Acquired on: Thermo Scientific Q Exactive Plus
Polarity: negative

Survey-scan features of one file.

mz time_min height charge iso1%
674.2812 9.46 1.5e5 1 36
313.1198 9.46 1.4e5 - -
241.1084 9.47 9.0e4 - -
528.2640 9.47 8.9e4 1 31
611.2853 9.49 6.0e5 1 41
657.2908 9.49 2.8e5 1 41
625.2805 9.49 2.8e5 1 47
131.0715 9.49 1.7e5 - -
259.5808 9.49 1.6e5 2 27
147.3275 9.49 1.2e5 - -
131.1831 9.49 9.9e4 - -
590.8222 9.49 8.4e4 - -
201.1135 9.50 8.0e5 1 10
674.3203 9.50 3.0e5 1 46
101.0244 9.50 2.3e5 - -
427.1799 9.50 2.2e5 1 23
91.0037 9.50 2.1e5 - -
689.2279 9.50 1.9e5 1 46
764.3745 9.50 1.2e5 - -
381.2286 9.50 8.8e4 - -
467.2655 9.50 8.1e4 1 29
649.3084 9.51 2.8e5 1 25
530.2800 9.51 2.1e5 1 27
273.1713 9.53 1.7e5 1 15
555.2242 9.54 9.8e4 1 36
695.3139 9.54 9.3e5 1 34
496.2746 9.54 4.9e5 1 29
587.2885 9.54 4.3e5 1 35
352.0866 9.54 2.0e5 1 15
272.0934 9.54 1.7e5 1 16
712.3047 9.54 1.0e5 1 37
619.2614 9.55 1.2e5 1 36
146.9662 9.56 5.3e5 - -
456.2069 9.56 8.1e4 1 31
565.3233 9.60 1.4e5 1 30
514.2853 9.60 2.1e5 1 30
530.2800 9.60 1.8e5 1 30
815.4164 9.62 1.0e5 1 39
432.2430 9.62 9.1e4 1 23
146.9662 9.63 5.8e5 - -
289.1562 9.63 5.3e5 1 16
335.1619 9.63 2.5e5 1 19
498.2902 9.63 1.9e5 1 34
431.2114 9.63 1.2e5 1 18
301.0358 9.64 3.2e5 1 19
499.3283 9.64 2.7e5 1 28
453.2862 9.64 1.6e5 1 29
428.2117 9.64 1.6e5 1 27
529.3392 9.64 1.4e5 1 30
693.3346 9.64 2.0e5 1 34
653.2831 9.64 1.5e5 1 40
345.1461 9.64 9.5e4 1 18
308.6357 9.64 8.5e4 2 42
413.2551 9.65 2.0e5 1 26
413.2010 9.67 2.4e5 1 24
739.3403 9.68 8.1e5 1 37
485.2223 9.68 1.7e5 1 27
229.1449 9.69 1.5e5 1 13
245.1399 9.69 1.0e5 1 12
515.2693 9.70 1.6e5 1 27
146.9662 9.70 5.8e5 - -
289.6180 9.70 1.6e5 2 30
469.2812 9.70 1.2e5 1 34
663.2866 9.70 9.8e4 1 33
487.2933 9.70 9.4e4 1 31
578.2471 9.71 2.2e5 1 31
651.3871 9.72 1.7e5 1 41
363.1655 9.73 1.1e5 2 40
527.3235 9.74 1.7e5 1 28
649.3713 9.75 4.6e5 1 40
653.3397 9.76 1.3e5 1 31
385.1697 9.76 8.2e4 1 20
289.1562 9.77 7.1e5 1 16
335.1619 9.77 3.1e5 1 19
737.3611 9.77 1.6e5 1 41
146.9662 9.78 5.9e5 - -
266.5888 9.78 1.4e5 - -
301.2026 9.78 9.3e4 - -
567.3004 9.78 4.7e5 1 34
307.0731 9.78 1.8e5 1 19
439.0347 9.78 1.1e5 1 23
672.3070 9.79 1.4e5 1 38
344.1577 9.79 1.2e5 2 41
453.2864 9.80 3.6e5 1 29
513.3442 9.80 3.4e5 1 29
783.3894 9.81 6.9e5 1 37
565.3233 9.81 1.4e5 - -
269.1401 9.81 1.4e5 1 14
223.0980 9.81 1.1e5 - -
499.3286 9.82 1.9e5 1 35
445.1908 9.83 4.9e5 1 23
464.3023 9.83 4.6e5 1 32
355.2244 9.83 1.5e5 1 20
587.2885 9.83 1.4e5 1 37
545.2798 9.83 1.2e5 1 32
707.3139 9.83 8.3e4 1 36
423.1490 9.84 3.2e5 1 22
413.2551 9.85 8.0e5 1 25
529.3390 9.86 8.5e4 1 31
413.2010 9.87 5.0e5 1 23
781.4100 9.88 1.4e5 1 38
550.2467 9.88 8.8e4 1 28
442.1911 9.89 6.2e5 1 23
146.9662 9.90 5.6e5 - -
432.2432 9.90 1.8e5 1 23
491.2636 9.90 8.9e4 - -
470.2599 9.90 8.1e4 1 41
423.2757 9.90 8.4e5 1 27
513.3442 9.90 1.5e5 1 31
486.2713 9.90 8.1e4 1 25
359.1718 9.91 2.0e5 1 21
120.0126 9.91 9.0e4 - -
279.6147 9.92 7.3e5 2 30
468.2146 9.92 6.7e5 1 27
827.4170 9.92 6.4e5 1 41
619.3145 9.93 1.4e5 1 40
569.3344 9.93 1.0e5 1 34
420.2149 9.95 1.1e5 1 22
317.1511 9.95 9.6e4 1 18
249.1137 9.96 8.0e5 1 14
496.2748 9.97 1.4e5 1 33
290.1438 9.97 1.2e5 1 13
651.3871 9.98 6.7e5 1 37
412.1806 9.98 3.3e5 1 22
825.4378 9.98 1.2e5 1 39
267.1244 9.98 9.7e4 1 18
146.9662 9.99 5.8e5 - -
565.3235 10.00 2.5e5 1 29
443.1751 10.00 2.3e5 1 22
451.2707 10.00 9.2e4 1 26
223.0980 10.01 7.1e5 1 12
411.2394 10.01 3.6e5 1 25
179.1081 10.01 3.4e5 1 12
965.4623 10.01 2.9e5 1 52
524.2697 10.01 1.2e5 1 32
1011.4697 10.03 5.3e5 1 51
871.4696 10.03 5.2e5 1 43
567.3001 10.03 3.1e5 1 36
397.1694 10.04 1.6e5 1 22
716.3690 10.04 8.3e4 1 41
513.3439 10.04 4.1e5 1 30
415.2165 10.04 2.2e5 1 24
649.3712 10.04 9.4e4 1 39
535.3759 10.06 1.7e5 1 33
653.2835 10.06 1.7e5 1 36
258.1350 10.06 7.9e5 1 13
468.2145 10.06 4.6e5 1 27
544.2592 10.06 2.6e5 1 30
431.2115 10.06 1.0e5 1 18
487.2377 10.08 6.0e5 1 32
485.2220 10.08 4.7e5 1 25
469.2811 10.09 4.9e5 1 25
423.2756 10.09 2.1e5 1 25
869.4902 10.09 9.6e4 1 41
672.3064 10.10 1.2e5 1 40
429.1954 10.11 7.1e5 1 24
101.9809 10.12 1.7e5 - -
514.2841 10.12 1.3e5 1 32
211.1342 10.12 8.6e4 - -
146.9661 10.12 7.2e5 - -
915.4976 10.12 5.2e5 1 47
610.3597 10.12 1.1e5 1 38
475.2680 10.14 5.2e5 1 28
421.0602 10.14 4.0e5 1 22
470.2756 10.14 3.2e5 1 29
492.2972 10.14 2.8e5 1 33
815.5919 10.14 2.4e5 1 56
443.2568 10.14 1.5e5 1 28
492.2585 10.14 1.4e5 1 29
515.2685 10.14 8.8e4 1 36
473.2216 10.15 8.7e4 - -
281.0886 10.17 2.8e5 1 7
341.1974 10.17 1.9e5 1 18
553.3209 10.19 1.4e5 1 35
913.5191 10.19 9.4e4 1 46
551.2690 10.19 8.6e4 1 31
179.1080 10.19 5.2e5 1 12
223.0979 10.19 2.9e5 - -
509.2697 10.19 2.8e5 1 28
428.2292 10.19 1.6e5 1 28
385.1873 10.19 1.1e5 1 19
491.2866 10.19 9.1e4 - -
450.2503 10.19 8.4e4 1 25
408.0577 10.20 4.5e5 1 18
413.0495 10.20 1.7e5 1 18
633.2936 10.20 1.6e5 1 41
503.3385 10.20 9.2e4 1 34
959.5085 10.22 4.1e5 1 50
249.1136 10.23 1.3e5 1 17
565.2844 10.23 6.6e5 1 34
413.2007 10.23 1.1e5 1 22
529.2843 10.23 8.5e4 1 33
547.2952 10.24 1.2e5 1 31
373.1871 10.25 3.0e5 1 21
381.2287 10.25 2.6e5 1 20
513.3438 10.27 2.0e5 1 31
501.2105 10.27 1.0e5 1 26
146.9661 10.27 5.7e5 - -
567.3005 10.27 3.8e5 1 32
464.3021 10.29 4.0e5 1 36
